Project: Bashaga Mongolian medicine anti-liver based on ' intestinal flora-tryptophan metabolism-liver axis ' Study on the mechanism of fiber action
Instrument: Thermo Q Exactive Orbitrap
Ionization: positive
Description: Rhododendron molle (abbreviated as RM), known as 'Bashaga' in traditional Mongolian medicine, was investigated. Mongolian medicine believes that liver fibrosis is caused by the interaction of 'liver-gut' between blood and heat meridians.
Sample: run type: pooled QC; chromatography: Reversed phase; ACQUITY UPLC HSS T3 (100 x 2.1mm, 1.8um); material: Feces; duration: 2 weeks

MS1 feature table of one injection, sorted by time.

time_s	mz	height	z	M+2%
481	341.2841	7.1e5	-	-
481	167.1433	6.7e5	-	-
481	225.1852	6.7e5	-	-
481	185.1540	6.6e5	-	-
481	394.2040	6.6e5	-	-
481	399.3261	6.2e5	-	-
481	437.3418	6.2e5	-	-
481	199.1696	6.1e5	-	-
481	466.3305	6.0e5	-	-
481	398.2000	5.9e5	-	-
481	151.1120	5.8e5	-	-
481	135.1171	5.4e5	-	-
481	183.1383	5.2e5	-	-
481	181.1590	4.9e5	-	-
481	111.1173	4.7e5	-	-
481	179.1797	4.7e5	-	-
481	153.1276	4.6e5	-	-
481	309.2425	4.6e5	-	-
481	221.2266	4.6e5	-	-
481	378.2319	4.6e5	-	-
481	171.1382	4.4e5	-	-
481	169.1225	4.3e5	-	-
481	394.1811	4.2e5	-	-
481	125.1329	3.8e5	-	-
481	123.1172	3.4e5	-	-
481	463.2822	3.3e5	-	-
481	110.5223	3.0e5	-	-
481	143.1070	3.0e5	-	-
481	139.1120	2.9e5	-	-
481	506.3249	2.9e5	-	-
481	157.1226	2.8e5	-	-
481	137.1327	2.8e5	-	-
481	155.1069	2.8e5	-	-
481	165.1641	2.7e5	-	-
481	137.0963	2.4e5	-	-
481	502.3593	2.2e5	-	-
481	457.2562	2.0e5	-	-
483	351.2509	1.9e6	-	-
483	207.1747	9.0e5	-	-
483	147.1170	7.1e5	-	-
483	453.3367	6.7e5	-	-
483	121.1016	4.2e5	-	-
483	435.3262	3.8e5	-	-
483	249.2215	3.6e5	-	-
483	293.2476	3.1e5	-	-
483	231.2110	2.8e5	-	-
483	285.2426	2.0e5	-	-
483	385.3104	2.0e5	-	-
485	397.3833	2.4e6	1	-
485	322.2743	1.6e6	1	-
485	441.3733	8.6e5	-	-
485	717.3961	7.6e5	1	-
485	200.2283	5.1e5	-	-
485	375.3262	4.4e5	-	-
485	603.4258	4.2e5	-	-
485	464.3461	2.3e5	-	-
485	372.3110	1.9e5	-	-
488	542.3903	8.5e5	-	-
488	481.2933	4.4e5	-	-
488	418.2695	3.2e5	-	-
488	316.1834	2.5e5	-	-
488	395.2405	2.1e5	-	-
488	443.3166	1.9e5	-	-
488	316.6853	1.9e5	-	-
490	475.3268	5.1e5	-	-
490	112.5201	5.0e5	-	-
490	352.2544	4.1e5	-	-
490	203.1068	2.7e5	-	-
490	461.3631	2.2e5	-	-
490	367.2636	2.0e5	-	-
492	453.3190	2.4e6	-	-
492	409.3318	1.8e6	-	-
492	510.3556	1.7e6	1	-
492	484.3426	1.3e6	-	-
492	306.2793	1.2e6	1	-
492	498.3642	1.2e6	-	-
492	478.2933	1.0e6	1	-
492	548.3713	9.3e5	1	-
492	391.3360	8.2e5	-	-
492	501.3558	7.0e5	-	-
492	225.0912	4.9e5	-	-
492	209.0963	4.3e5	-	-
492	485.3262	3.3e5	-	-
492	245.1903	2.6e5	-	-
492	601.3339	2.2e5	-	-
492	431.3525	1.8e5	-	-
494	371.2945	4.5e5	-	-
494	253.2164	2.7e5	-	-
494	403.2844	2.2e5	-	-
494	235.2059	2.1e5	-	-
496	425.3418	2.4e6	1	-
496	146.0603	1.7e6	1	-
496	497.3242	1.3e6	1	-
496	192.0657	1.0e6	-	-
496	548.3378	6.3e5	1	-
496	508.3766	5.7e5	1	-
496	209.1902	5.4e5	-	-
496	407.3310	3.6e5	-	-
496	174.0552	2.8e5	-	-
498	454.3379	1.5e6	-	-
498	421.3467	1.3e6	-	-
498	363.2897	5.9e5	-	-
498	588.3302	5.1e5	1	-
498	355.2997	4.4e5	-	-
498	566.3481	4.4e5	-	-
498	579.2932	4.3e5	-	-
498	375.2524	2.9e5	-	-
498	481.3291	2.4e5	-	-
498	203.9714	1.8e5	-	-
501	423.3260	2.4e6	1	-
501	383.2948	2.1e6	-	-
501	401.3055	1.1e6	-	-
501	177.1640	9.7e5	-	-
501	369.2793	9.2e5	-	-
501	374.2253	8.9e5	1	-
501	349.2353	8.1e5	-	-
501	774.4844	7.6e5	1	-
501	399.2722	6.3e5	-	-
501	359.2794	3.6e5	-	-
501	747.4427	3.5e5	1	-
501	441.3009	3.4e5	-	-
501	478.3623	3.0e5	-	-
501	453.3578	2.4e5	-	-
501	760.5059	2.3e5	-	-
501	391.2845	2.2e5	-	-
503	410.3118	1.5e6	-	-
503	319.2248	1.4e6	1	-
503	387.2897	8.1e5	-	-
503	353.1625	7.2e5	-	-
503	153.9936	4.7e5	-	-
503	471.3469	4.3e5	-	-
503	247.1693	3.9e5	-	-
503	415.2671	2.7e5	-	-
503	251.1643	2.3e5	-	-
503	233.1539	2.1e5	-	-
505	351.2896	1.7e6	-	-
505	388.3941	9.8e5	-	-
505	355.2846	8.8e5	-	-
505	285.2789	2.3e5	-	-
505	157.9887	1.7e5	-	-
507	409.3317	2.7e6	1	-
507	452.3139	1.4e6	-	-
507	391.3211	7.6e5	-	-
507	411.3628	6.8e5	1	-
507	359.2584	6.6e5	-	-
507	457.3685	5.5e5	1	-
507	112.5201	5.1e5	-	-
507	844.4897	2.2e5	-	-
507	431.3152	1.9e5	-	-
507	140.9857	1.8e5	-	-
509	296.2587	2.5e6	1	-
509	515.3196	2.5e6	1	-
509	427.3576	2.4e6	1	-
509	313.2738	1.8e6	1	-
509	357.2791	1.2e6	-	-
509	366.2855	1.2e6	-	-
509	331.2845	1.1e6	-	-
509	267.1957	9.0e5	-	-
509	401.2690	7.6e5	-	-
509	482.3247	7.3e5	-	-
509	510.3648	5.8e5	-	-
509	422.2431	5.7e5	-	-
509	445.3687	5.7e5	-	-
509	399.2538	5.3e5	-	-
509	371.2408	4.9e5	-	-
509	499.3400	4.9e5	-	-
509	323.2582	3.9e5	-	-
509	205.1226	3.8e5	-	-
509	298.2744	3.4e5	-	-
509	151.0756	3.1e5	-	-
509	239.2371	2.3e5	-	-
509	108.0234	2.1e5	-	-
512	363.2897	1.3e6	-	-
512	345.2042	8.0e5	2	-
512	305.2474	4.2e5	-	-
512	433.3315	4.1e5	-	-
512	191.1068	3.9e5	-	-
512	383.3676	2.9e5	-	-
512	470.2756	2.0e5	-	-
514	357.3002	7.8e5	-	-
514	339.2893	7.3e5	-	-
514	501.3413	7.2e5	-	-
514	775.4378	6.9e5	1	-
514	456.4413	6.2e5	-	-
514	453.3355	2.9e5	-	-
514	313.2196	2.8e5	-	-
514	372.3111	1.9e5	-	-
516	190.0501	2.3e6	-	-
516	338.2692	2.1e6	-	-
516	344.2798	2.0e6	-	-
516	303.1809	1.3e6	-	-
516	353.1622	1.2e6	-	-
516	121.0288	9.7e5	-	-
516	212.1435	7.0e5	-	-
516	732.5104	5.8e5	-	-
516	394.1892	5.2e5	-	-
516	251.2372	4.8e5	-	-
516	267.2684	3.0e5	-	-
516	251.2006	2.3e5	-	-
516	233.2266	2.1e5	-	-
518	409.3467	2.0e6	-	-
518	649.4653	1.2e6	1	-
518	487.3763	9.6e5	-	-
518	195.1747	8.8e5	-	-
518	485.3090	8.1e5	-	-
518	199.1695	7.6e5	-	-
518	181.1589	7.5e5	-	-
518	432.3146	7.3e5	-	-
518	227.2006	7.2e5	-	-
518	185.1539	6.9e5	-	-
518	301.2738	6.4e5	-	-
518	200.2278	6.3e5	-	-
518	209.1902	5.9e5	-	-
518	549.3767	3.3e5	-	-
518	501.3194	2.9e5	-	-
518	130.1542	2.6e5	-	-
518	158.1906	2.2e5	-	-
518	181.9884	1.7e5	-	-
520	323.2734	1.6e6	-	-
520	429.3190	1.4e6	-	-
520	149.1327	1.3e6	-	-
520	647.4492	1.1e6	-	-
520	515.2783	1.0e6	-	-
520	249.1851	9.2e5	-	-
520	191.1796	7.0e5	-	-
520	263.2007	7.0e5	-	-
520	195.1384	6.5e5	-	-
520	397.3104	6.3e5	1	-
520	645.4327	5.9e5	-	-
520	688.4839	5.7e5	-	-
520	153.1276	5.7e5	-	-
520	205.1590	5.5e5	-	-
520	171.1382	5.3e5	-	-
520	223.1694	4.8e5	-	-
520	228.2325	4.5e5	-	-
520	473.3629	2.8e5	-	-
520	303.2321	2.4e5	-	-
520	221.1539	2.3e5	-	-
520	517.3502	2.3e5	-	-
520	136.0218	2.2e5	-	-
520	181.1225	2.1e5	-	-
520	603.4243	1.9e5	-	-
520	457.2938	1.7e5	-	-
520	163.1119	1.7e5	-	-
522	285.2426	2.2e6	1	-
522	441.3372	1.9e6	-	-
522	483.3451	1.5e6	-	-
522	524.3716	8.5e5	-	-
522	490.4260	6.8e5	-	-
522	517.2909	4.6e5	-	-
522	661.4622	3.6e5	-	-
522	812.5282	2.3e5	-	-
522	395.3673	1.8e5	-	-
525	441.2616	1.4e6	1	-
525	644.4577	8.9e5	-	-
525	453.2980	4.4e5	-	-
525	413.3052	3.4e5	-	-
527	443.3162	1.9e6	1	-
527	399.3261	1.6e6	1	-
527	403.2463	1.3e6	2	-
527	504.3063	1.0e6	-	-
527	377.2691	9.9e5	-	-
527	467.2408	9.4e5	-	-
527	447.3471	2.8e5	-	-
527	463.2430	2.5e5	-	-
527	419.3522	2.2e5	-	-
527	330.3000	1.9e5	-	-
529	261.2215	2.6e6	-	-
529	600.4320	1.4e6	-	-
529	357.3001	1.2e6	-	-
529	339.2895	8.9e5	-	-
529	286.2739	7.5e5	-	-
529	243.2110	6.3e5	-	-
529	536.3799	6.3e5	-	-
529	327.2517	4.1e5	-	-
529	325.2376	3.6e5	-	-
529	832.5269	3.5e5	-	-
529	465.1654	2.1e5	-	-
531	541.3350	2.7e6	1	-
531	191.1796	2.7e6	1	-
531	149.1327	2.6e6	-	-
531	227.2007	2.6e6	-	-
531	181.1589	2.5e6	-	-
531	185.1539	2.4e6	-	-
531	171.1381	2.4e6	-	-
531	209.1902	2.4e6	-	-
531	195.1746	2.3e6	-	-
531	153.1276	2.2e6	-	-
531	135.1171	2.1e6	-	-
531	167.1433	2.0e6	-	-
531	396.2198	1.9e6	-	-
531	157.1225	1.9e6	-	-
531	396.2046	1.8e6	-	-
531	118.0655	1.7e6	-	-
531	427.3212	1.7e6	-	-
531	139.1119	1.6e6	-	-
531	143.1069	1.4e6	-	-
531	121.1016	1.3e6	-	-
531	455.3144	1.1e6	-	-
531	125.0964	1.0e6	-	-
531	241.2163	1.0e6	-	-
531	411.3262	9.2e5	1	-
531	372.2897	9.2e5	-	-
531	205.1953	9.0e5	-	-
531	223.2058	8.5e5	-	-
531	129.0913	8.4e5	-	-
531	123.1172	8.2e5	-	-
531	291.2320	7.1e5	-	-
531	498.1454	6.8e5	-	-
531	109.1017	5.9e5	-	-
531	307.2269	5.2e5	-	-
531	595.4213	5.2e5	-	-
531	151.1483	4.9e5	-	-
531	639.4857	4.8e5	-	-
531	111.0809	4.8e5	-	-
531	115.0757	4.7e5	-	-
531	374.7270	4.3e5	-	-
531	107.0860	4.2e5	-	-
531	515.3717	3.8e5	-	-
531	137.1327	3.3e5	-	-
531	445.2774	2.6e5	-	-
531	201.2352	2.6e5	-	-
531	441.3002	2.5e5	-	-
531	399.3624	2.0e5	-	-
533	556.4058	2.5e6	1	-
533	245.1902	2.3e6	-	-
533	189.1640	2.0e6	-	-
533	203.1797	1.9e6	-	-
533	203.1432	1.9e6	-	-
533	219.1745	1.6e6	-	-
533	313.2526	1.6e6	-	-
533	331.2632	1.6e6	-	-
533	497.3607	1.5e6	1	-
533	175.1484	1.5e6	-	-
533	349.2739	1.4e6	1	-
533	259.2058	1.3e6	-	-
533	531.3664	1.3e6	-	-
533	481.2929	1.2e6	-	-
533	468.3834	1.1e6	-	-
533	231.1745	1.0e6	-	-
533	573.4089	1.0e6	2	-
533	629.4753	9.7e5	1	-
533	327.2683	9.7e5	-	-
533	649.4651	9.4e5	-	-
533	207.1746	8.8e5	-	-
533	133.1014	8.6e5	-	-
533	193.1590	8.2e5	-	-
533	201.1639	7.9e5	-	-
533	405.3517	7.9e5	1	-
533	147.1170	7.4e5	-	-
533	173.1328	7.2e5	-	-
533	457.3298	6.9e5	-	-
533	161.1327	6.8e5	-	-
533	159.1171	6.8e5	-	-
533	586.4184	6.6e5	-	-
533	187.1485	6.4e5	-	-
533	503.3347	6.0e5	-	-
533	629.4393	6.0e5	-	-
533	397.3469	5.6e5	-	-
533	501.3565	5.5e5	-	-
533	631.4540	5.0e5	-	-
533	379.3359	4.5e5	-	-
533	119.0860	4.4e5	-	-
533	633.4699	4.4e5	-	-
533	227.1795	4.4e5	-	-
533	381.3153	4.3e5	-	-
533	648.4536	4.3e5	-	-
533	529.3508	4.2e5	-	-
533	627.4231	4.1e5	-	-
533	191.1433	4.0e5	-	-
533	499.3768	3.6e5	-	-
533	185.1327	3.5e5	-	-
533	491.3739	3.4e5	-	-
533	349.2351	3.3e5	-	-
533	646.4350	3.3e5	-	-
533	241.1952	3.2e5	-	-
533	291.1955	2.8e5	-	-
533	131.0858	2.5e5	-	-
533	459.3103	2.3e5	-	-
533	285.2215	2.1e5	-	-
533	257.2264	2.1e5	-	-
535	357.2791	1.7e6	1	-
535	457.2930	1.3e6	-	-
535	551.3955	1.2e6	2	-
535	217.1954	1.1e6	-	-
535	375.2897	6.9e5	-	-
535	215.1796	6.7e5	-	-
535	233.1901	6.5e5	-	-
535	112.5200	5.7e5	-	-
535	339.2686	4.8e5	-	-
535	229.1952	4.8e5	-	-
535	145.1014	4.7e5	-	-
535	412.2331	2.0e5	-	-
537	529.3828	2.0e6	2	-
537	385.3103	1.5e6	-	-
537	417.3001	6.0e5	-	-
537	437.3038	4.2e5	-	-
537	221.1901	4.1e5	-	-
537	833.4797	4.0e5	-	-
537	381.3516	3.8e5	-	-
